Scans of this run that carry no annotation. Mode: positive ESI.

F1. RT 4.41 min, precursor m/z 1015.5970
201.1656   2, 208.0612   2, 339.2645   4, 462.2623   3, 464.2819   100, 465.2849   31, 466.2853   10, 480.2768   12, 481.2750   3, 482.2897   15
483.2970   4, 486.2637   6, 487.2697   2, 500.3043   3, 504.2715   6, 505.2809   4, 522.2828   20, 523.2874   8, 524.2893   4, 965.5087   5
966.5112   3

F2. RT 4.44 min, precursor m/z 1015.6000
339.2648   4, 462.2646   4, 464.2816   100, 465.2860   34, 466.2821   9, 467.2824   2, 480.2752   15, 481.2765   4, 482.2921   15, 483.2936   5
484.2920   2, 486.2638   6, 487.2687   2, 500.3031   4, 504.2781   9, 505.2756   3, 522.2842   20, 523.2864   10, 524.2915   4, 965.4974   5
966.5076   3

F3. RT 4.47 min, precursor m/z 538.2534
123.0804   2, 126.0146   2, 126.0344   2, 130.0879   2, 133.1033   4, 145.1030   2, 159.0291   2, 161.1332   3, 166.0560   2, 173.0912   2
191.1091   3, 197.0502   2, 201.1647   2, 265.1096   2, 270.1898   2, 276.0315   2, 284.2390   2, 321.2657   2, 329.2409   2, 342.1576   2
353.2645   2, 465.2611   2, 502.2398   6, 502.2820   3, 503.2201   2, 503.2457   2, 520.2398   20, 521.1893   2, 521.2338   2, 522.2065   2
538.2515   100

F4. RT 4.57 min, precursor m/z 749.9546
208.0635   2, 339.2648   4, 464.2807   100, 465.2842   31, 466.2830   9, 482.2909   13, 483.2958   4, 500.3034   2

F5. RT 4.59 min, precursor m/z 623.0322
125.9917   4, 269.9356   4, 287.9511   4, 289.9430   9, 290.9274   4, 291.9402   4, 311.9465   3, 329.9583   4, 331.9527   12, 333.9477   4
351.9563   7, 353.9565   6, 373.9676   4, 391.9765   4, 393.9704   24, 395.9619   5, 411.9827   3, 413.9755   13, 415.9720   13, 455.9864   20
457.9861   7, 475.9943   24, 477.9897   38, 478.9861   4, 540.0050   100, 541.0085   11, 558.0172   32, 559.0193   4, 623.0324   91

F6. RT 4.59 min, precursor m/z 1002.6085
339.2669   2, 464.2815   100, 465.2847   32, 466.2824   9, 482.2914   14, 483.2950   5, 500.3017   3

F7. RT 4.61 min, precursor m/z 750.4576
208.0615   2, 339.2669   3, 464.2817   100, 465.2849   30, 466.2845   10, 482.2909   13, 483.2903   3, 500.3033   2

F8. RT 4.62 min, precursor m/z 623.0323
125.9911   5, 269.9361   5, 287.9457   5, 289.9418   6, 290.9295   4, 291.9383   5, 329.9569   4, 331.9545   12, 333.9486   4, 349.9625   4
351.9574   8, 352.9468   4, 353.9532   5, 371.9692   4, 373.9596   4, 391.9748   4, 393.9717   25, 395.9679   5, 413.9765   15, 415.9712   17
455.9900   21, 457.9852   7, 475.9941   26, 477.9887   42, 478.9865   6, 540.0065   100, 541.0094   14, 558.0197   37, 559.0122   4, 623.0318   98

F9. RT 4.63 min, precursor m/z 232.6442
95.0835   5, 105.0669   14, 107.0865   14, 108.0099   18, 109.0653   8, 119.0817   16, 121.0976   8, 126.0206   100, 128.0138   5, 131.0816   8
133.0843   6, 133.1055   7, 135.1152   13, 145.0972   9, 147.0881   6, 147.1155   23, 149.1016   5, 155.0744   5, 156.0945   5, 159.1200   16
160.1226   6, 161.1008   5, 161.1328   17, 163.1464   8, 169.0978   5, 171.1152   9, 173.1283   8, 175.1116   6, 177.1293   9, 183.1153   10
185.1315   7, 187.1533   11, 199.1453   7, 201.1625   6, 208.0623   5, 213.1639   7

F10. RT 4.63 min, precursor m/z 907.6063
126.0211   3, 149.1349   3, 201.1629   3, 208.0684   4, 215.1807   3, 288.1292   2, 339.2713   5, 378.3113   3, 417.3422   2, 464.2859   100
465.1933   3, 465.2844   35, 466.2876   11, 467.2946   3, 482.2811   5, 522.2964   3

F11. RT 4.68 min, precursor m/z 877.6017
104.1085   2, 177.1310   2, 186.0350   2, 201.1657   3, 208.0674   4, 215.1550   2, 215.1774   3, 229.1900   3, 287.1206   3, 321.2560   2
322.2441   2, 339.2680   9, 354.1553   3, 354.1767   3, 377.2132   3, 378.2939   2, 383.1869   2, 464.0796   4, 464.1347   4, 464.2100   12
464.2803   100, 465.2018   2, 465.2820   30, 466.2800   9, 482.2827   6, 483.2979   3, 500.3160   4, 501.2851   3, 502.2343   3, 504.2697   3
569.3581   2

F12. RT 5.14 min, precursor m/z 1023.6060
126.0186   3, 161.1287   2, 199.1462   3, 319.2364   2, 337.2514   8, 338.2560   2, 382.2002   4, 460.2518   8, 461.2530   3, 462.2654   100
463.2691   28, 464.2706   10, 480.2810   3

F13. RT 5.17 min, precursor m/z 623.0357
125.9853   4, 287.9483   4, 289.9421   6, 291.9370   4, 309.9503   6, 329.9607   5, 331.9557   13, 333.9579   4, 351.9620   8, 353.9548   4
373.9633   4, 393.9695   20, 395.9648   5, 413.9779   15, 415.9720   16, 455.9850   19, 457.9763   8, 475.9931   21, 477.9933   40, 478.9924   6
540.0087   100, 541.0067   12, 558.0181   40, 559.0244   4, 602.0277   4, 623.0324   99

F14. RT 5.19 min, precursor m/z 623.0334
125.9899   4, 199.0224   4, 269.9348   4, 274.9344   3, 287.9409   5, 289.9447   7, 291.9396   4, 311.9468   4, 329.9582   3, 331.9505   11
349.9644   4, 351.9560   7, 352.9455   4, 353.9583   6, 373.9662   3, 391.9708   4, 393.9701   24, 395.9668   3, 413.9738   13, 415.9721   11
455.9859   17, 457.9888   8, 475.9934   24, 477.9894   42, 478.9843   7, 494.0018   4, 540.0068   93, 541.0106   11, 558.0154   28, 559.0118   5
623.0325   100

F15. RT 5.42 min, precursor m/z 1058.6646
365.3173   3, 381.3143   2, 383.3281   10, 384.3309   4, 401.3388   4, 436.3749   4, 441.3321   53, 442.3335   17, 443.3436   3, 459.3433   14
460.3467   4, 481.2955   4, 482.3015   2, 504.3123   5, 506.3279   100, 507.3306   39, 508.3289   7, 524.3403   10, 525.3445   3, 539.2949   3
564.3365   2

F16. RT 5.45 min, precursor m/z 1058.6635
175.1511   3, 184.0724   18, 215.1790   4, 365.3188   4, 383.3228   12, 384.3352   5, 401.3305   3, 423.3181   3, 436.3755   6, 437.3785   2
441.3325   77, 442.2471   3, 442.3376   27, 443.3404   4, 459.3401   21, 460.3484   8, 464.2778   6, 481.2887   4, 482.3125   3, 504.3124   10
505.2953   4, 506.1718   3, 506.3278   100, 507.3314   40, 508.3326   14, 522.2972   8, 523.2970   2, 524.3419   9, 525.3359   3, 538.2700   3
539.2986   7, 540.3073   4, 542.3215   9, 543.3287   5, 544.2626   6, 859.6768   3

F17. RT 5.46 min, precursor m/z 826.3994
126.0202   6, 134.0551   6, 140.0692   20, 142.9358   6, 152.0706   23, 170.0762   6, 188.0875   27, 201.1649   8, 203.1833   9, 206.1077   8
220.0368   25, 250.0452   9, 276.0615   7, 294.0697   17, 307.1833   7, 350.1464   12, 361.2715   100, 362.2755   29, 383.3238   11, 441.3343   26
442.3314   10, 502.2909   10, 561.2829   6, 562.2918   28, 563.2910   17, 564.3043   6, 580.3040   85, 581.3066   30, 582.3051   10, 586.3060   6
592.2787   7, 592.3202   7, 610.3187   19, 611.3214   8, 628.2989   8, 790.3786   10

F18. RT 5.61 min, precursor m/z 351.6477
105.0726   56, 107.0828   40, 117.0725   68, 119.0862   58, 131.0802   59, 145.0958   50, 149.0984   39, 163.0342   49, 177.1616   53, 180.0744   35
184.0793   57, 190.9605   100, 196.0288   57, 201.1611   36, 202.0940   39, 215.9879   44, 228.9760   86, 237.9782   40, 239.0733   46, 241.9627   40
242.0137   39, 246.9950   57, 251.1281   44, 255.2069   42, 258.0042   96, 271.2122   36, 272.0131   62, 273.0212   43, 307.0109   44, 314.0312   44
321.1907   56, 335.0466   39, 337.2682   37, 339.0511   42, 343.1902   71, 349.2335   54

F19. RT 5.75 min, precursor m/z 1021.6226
104.1059   26, 184.0715   43, 216.0628   2, 258.1061   3, 287.2343   2, 361.2755   10, 362.2783   4, 481.2321   6, 484.2773   3, 502.2215   2
502.2955   13, 503.2658   2, 503.3027   4, 503.3364   3, 507.2367   8, 508.2499   4, 520.1987   3, 520.3383   100, 521.3405   35, 522.3518   4
524.2733   15, 525.2854   5, 526.2869   3, 526.3230   3, 542.3174   2, 544.2396   3, 544.3364   23, 545.2911   3, 545.3390   10, 566.3171   10
567.3259   4, 568.3482   2

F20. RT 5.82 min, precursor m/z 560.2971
102.0533   100, 103.0553   9, 105.0671   9, 107.0889   7, 119.0865   8, 121.0995   11, 131.0866   12, 137.1297   6, 142.9255   6, 145.1021   9
148.0033   71, 159.1183   10, 161.1324   27, 173.1350   6, 175.1454   8, 184.0657   14, 185.1351   7, 197.0971   6, 199.1483   15, 201.1646   8
203.1806   12, 213.1653   7, 215.1815   8, 242.0405   5, 255.2107   6, 337.2422   14, 361.2694   41, 362.2544   9, 367.3251   6, 379.2453   6
388.2836   13, 462.2607   17, 463.2588   15, 484.2427   32, 485.2512   15, 502.2481   9

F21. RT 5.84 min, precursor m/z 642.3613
106.0608   2, 122.0617   7, 123.0624   2, 134.0598   3, 140.0681   9, 152.0691   12, 170.0829   6, 176.9929   2, 188.0908   50, 189.0976   4
206.1001   9, 220.0340   10, 265.0074   6, 276.0632   3, 283.0180   14, 294.0692   8, 339.2870   100, 340.2888   19, 357.0582   3, 361.2743   7
362.2810   3, 401.2616   3, 463.2194   8, 464.2212   2, 481.2250   4, 540.2274   2, 540.3089   10, 541.3139   3, 558.3170   20, 559.3304   5
588.3188   2, 606.3451   3

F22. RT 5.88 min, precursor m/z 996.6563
104.1058   9, 184.0724   22, 185.0748   2, 365.3195   5, 383.3286   10, 384.3332   2, 464.2827   2, 478.3288   4, 496.3374   100, 497.3403   30
498.3433   7

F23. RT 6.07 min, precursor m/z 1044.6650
104.1043   17, 105.1097   3, 142.9342   5, 184.0720   24, 185.0783   2, 367.3459   3, 485.2648   19, 486.2711   5, 504.3404   4, 506.3119   2
522.3515   62, 523.3602   21, 524.3566   5, 544.3378   100, 545.2880   31, 545.3315   27, 546.2919   18, 546.3528   39, 547.2835   5, 547.3583   11

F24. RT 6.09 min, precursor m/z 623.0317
184.0707   4, 204.9781   4, 248.9717   3, 269.9339   8, 287.9438   4, 289.9495   8, 290.9268   4, 291.9416   7, 311.9479   4, 329.9573   5
331.9214   4, 331.9586   13, 333.9453   3, 351.9584   13, 352.9510   5, 353.9565   5, 354.9337   5, 373.9666   6, 391.9933   3, 393.9704   26
394.9664   4, 413.9774   19, 414.9604   4, 415.9700   18, 455.9354   5, 455.9842   23, 457.9816   7, 475.9929   27, 477.9873   41, 478.9718   4
478.9977   4, 540.0068   91, 541.0071   16, 557.2842   6, 558.0180   34, 623.0315   100

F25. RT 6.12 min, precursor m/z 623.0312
125.9897   3, 243.9351   4, 245.9308   5, 269.9399   4, 287.9475   4, 289.9430   12, 290.0056   4, 290.9241   3, 291.9354   5, 292.9001   3
292.9253   5, 329.9501   4, 331.9500   11, 333.9515   9, 351.9597   10, 352.9499   4, 353.9504   8, 363.2854   4, 373.9683   5, 393.9717   19
395.9609   5, 413.9667   11, 415.9714   13, 455.9838   18, 457.9799   7, 475.9933   26, 477.9901   39, 478.9886   5, 540.0056   100, 541.0131   9
558.0118   30, 559.0262   4, 575.2807   3, 623.0306   96

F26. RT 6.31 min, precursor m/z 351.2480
96.0779   6, 98.0760   6, 99.0493   6, 105.0710   7, 133.0920   6, 151.0596   5, 184.0757   15, 206.9942   7, 215.1742   5, 228.0656   8
258.1502   6, 349.2345   15, 351.2506   100

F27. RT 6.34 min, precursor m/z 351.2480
111.1167   4, 116.9881   4, 129.0654   5, 140.9192   4, 149.0296   5, 159.0829   4, 161.0943   7, 183.1264   5, 192.1241   4, 227.1908   6
240.2346   5, 240.2668   26, 279.2786   14, 322.3217   55, 332.2574   6, 349.2251   8, 349.3195   5, 351.2481   100

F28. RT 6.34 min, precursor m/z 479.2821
95.0841   3, 107.0843   2, 109.1003   3, 133.0999   4, 135.1144   2, 149.1319   3, 155.0090   3, 161.0939   4, 161.1296   7, 163.1112   3
173.0201   2, 173.0958   2, 175.1128   6, 175.1485   3, 189.1626   4, 216.0647   3, 245.2250   10, 246.2279   3, 310.3096   21, 341.3022   100
342.3056   4, 381.3135   53, 382.3174   14, 383.3161   2, 479.2844   3

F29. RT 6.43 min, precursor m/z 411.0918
95.0863   15, 121.0927   5, 126.0655   6, 128.0821   5, 131.0842   6, 135.1159   5, 138.9721   5, 147.1174   5, 161.1080   6, 161.1308   6
183.0618   5, 184.0754   8, 194.0337   5, 199.1496   8, 213.1481   5, 225.0455   14, 227.0412   20, 229.0279   5, 253.1879   8, 258.1010   5
263.1714   4, 269.1863   5, 280.2696   5, 303.0422   5, 348.3290   8, 376.3300   100, 377.2696   11, 377.3367   42, 378.3261   11, 378.3630   6
392.3076   5, 408.3581   23, 409.2074   5, 409.2653   6, 409.3664   8, 411.0872   26

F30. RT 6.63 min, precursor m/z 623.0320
125.9918   7, 184.0732   8, 267.9464   4, 269.9380   6, 289.9406   13, 290.9235   7, 292.9298   7, 329.9568   9, 331.9539   13, 333.9445   7
349.9691   5, 351.9605   7, 353.9498   7, 354.9437   4, 371.9626   6, 373.9612   8, 391.9804   5, 393.9694   26, 395.9662   8, 413.9780   17
414.9668   5, 415.9711   17, 455.9863   29, 457.9863   8, 475.9906   22, 477.9908   46, 478.9828   7, 539.8874   5, 540.0057   100, 541.0058   10
557.9014   4, 558.0190   39, 559.0169   4, 623.0297   99

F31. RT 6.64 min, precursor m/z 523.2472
104.1059   15, 107.0832   2, 124.9965   3, 142.9084   3, 142.9381   28, 148.0029   17, 184.0726   100, 185.0732   8, 258.1035   5, 339.2719   3
341.2961   5, 486.2729   8, 487.2614   4, 521.3469   3, 523.2396   10

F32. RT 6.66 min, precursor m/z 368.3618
106.0485   4, 109.0906   3, 123.1140   2, 133.0910   3, 138.0504   2, 145.1055   3, 147.1201   2, 159.1152   4, 161.1154   2, 173.1386   3
199.1171   2, 203.1480   2, 266.2805   2, 280.2788   2, 307.2674   4, 307.3032   20, 308.2984   4, 311.2716   3, 311.2959   3, 327.0724   3
336.2521   4, 336.3359   100, 337.2862   2, 337.3369   19, 338.3153   3, 338.3429   3, 365.3270   4, 366.2407   3, 366.2982   5, 366.3335   7
368.3633   37

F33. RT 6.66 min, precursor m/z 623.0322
125.9889   4, 184.0724   5, 287.9450   4, 289.9444   4, 290.9272   4, 297.2437   4, 309.9521   4, 329.9492   5, 331.9508   10, 351.9665   6
352.9447   4, 373.9535   3, 393.9706   24, 413.9712   12, 415.9695   12, 416.9591   6, 455.9880   12, 457.9868   9, 475.9953   21, 477.9878   38
478.9910   5, 493.9947   4, 539.8815   6, 540.0090   85, 540.9993   14, 558.0142   34, 559.0239   4, 620.3256   3, 623.0333   100

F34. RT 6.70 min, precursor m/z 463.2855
105.0678   27, 107.0885   29, 109.0969   24, 119.0804   17, 121.0967   18, 131.0767   12, 133.0982   33, 134.1014   17, 135.1239   29, 145.0955   20
147.1160   50, 149.1314   20, 157.0996   27, 159.1154   35, 161.1300   79, 162.1343   12, 163.1467   16, 173.1321   15, 175.1414   25, 185.1216   17
187.1393   14, 187.1526   19, 191.1766   13, 199.1468   31, 200.1417   15, 201.1616   35, 203.1701   16, 213.1671   32, 215.1770   13, 227.1768   17
241.1942   15, 253.2007   15, 255.2120   40, 294.3207   13, 365.3131   100, 366.3232   22

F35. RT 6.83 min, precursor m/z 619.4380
168.0012   4, 185.9406   2, 204.9742   2, 247.9135   2, 248.9810   3, 269.9460   4, 285.9512   2, 287.9515   2, 289.9391   6, 290.9219   4
291.9346   3, 311.9567   3, 329.9553   3, 331.9482   7, 333.9419   3, 351.9597   6, 352.9400   4, 353.9509   5, 354.9351   2, 391.9584   2
393.9671   16, 395.9646   3, 411.9738   3, 413.9638   6, 415.9161   2, 415.9741   8, 443.3448   2, 455.9823   11, 457.9852   7, 475.9860   13
477.9887   23, 538.0202   2, 540.0049   59, 540.9954   3, 558.0152   21, 619.4389   100

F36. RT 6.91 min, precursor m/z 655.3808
147.9991   5, 184.0257   7, 184.0715   60, 185.0808   9, 199.0232   32, 200.0218   8, 216.9828   4, 217.0304   30, 218.0083   8, 219.0320   5
301.1385   5, 303.1929   100, 304.1985   22, 308.0872   6, 311.2480   5, 317.1645   5, 323.1954   13, 329.2020   5, 329.2321   6, 336.0680   5
347.1949   12, 355.2741   6, 357.2385   5, 362.7532   5, 375.2450   8, 377.2721   15, 393.3195   7, 393.3495   9, 398.2655   5, 401.2588   8
479.3417   5, 481.3566   5, 597.2018   6, 653.3989   5, 653.4290   10, 655.3862   38

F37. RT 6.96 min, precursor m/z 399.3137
101.0646   56, 101.0995   38, 109.0982   100, 133.1006   50, 134.9986   33, 135.0921   35, 135.1203   52, 143.0874   34, 143.1178   35, 145.1069   36
147.1203   35, 149.1298   48, 159.0838   33, 159.1172   43, 161.1293   100, 163.1337   41, 173.1053   43, 175.1182   34, 175.1464   58, 184.0748   49
185.1320   43, 187.1474   64, 189.1317   45, 213.1468   35, 213.1701   53, 215.1644   44, 217.1939   58, 231.1736   58, 235.1699   33, 267.2013   34
283.2389   47, 312.2483   37, 337.2005   53, 355.2548   34, 363.3077   36, 369.2066   40

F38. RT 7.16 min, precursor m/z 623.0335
125.9917   8, 204.9774   8, 206.9709   4, 245.9381   5, 248.9754   4, 269.9404   4, 287.9470   3, 289.9419   9, 290.9343   3, 291.9420   5
309.9555   4, 311.9470   4, 329.9274   4, 329.9622   4, 331.9581   11, 332.9362   5, 333.9468   4, 349.2084   5, 351.9620   9, 352.9402   4
371.9674   3, 393.9755   17, 411.9780   3, 413.9713   14, 415.9685   12, 455.9878   19, 457.9642   5, 475.9957   17, 476.9950   4, 477.9929   51
478.9761   4, 540.0103   100, 541.0114   15, 558.0172   34, 559.0209   6, 623.0331   88

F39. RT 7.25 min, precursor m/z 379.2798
97.0959   5, 109.0908   4, 157.0969   5, 163.1205   5, 167.0159   4, 196.1020   6, 223.0555   7, 227.1472   5, 246.0569   5, 319.1952   4
319.2268   6, 321.2252   4, 334.1518   5, 340.2293   15, 345.2752   4, 357.2270   13, 377.2346   7, 377.2623   15, 379.2774   100

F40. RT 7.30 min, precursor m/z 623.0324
125.9916   5, 184.0718   5, 204.9784   4, 248.9775   4, 269.9415   6, 274.9248   4, 285.9491   5, 287.9420   5, 289.9430   9, 290.9238   8
291.9220   4, 309.9491   4, 311.9382   4, 331.9489   14, 333.9471   5, 334.9301   4, 351.9620   12, 352.9312   5, 353.9572   7, 373.9611   5
393.9638   28, 395.9576   4, 411.9754   7, 413.9756   19, 415.9682   16, 455.9847   19, 457.9879   4, 475.9941   25, 477.9878   41, 478.9688   5
478.9998   6, 540.0037   100, 541.0043   15, 558.0232   36, 559.0251   4, 623.0308   95

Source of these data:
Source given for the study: animalia
Instrument: maXis
Preparation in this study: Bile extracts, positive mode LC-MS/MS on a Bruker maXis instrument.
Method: positive mode LC-MS/MS, maXis
Material: bile
Project: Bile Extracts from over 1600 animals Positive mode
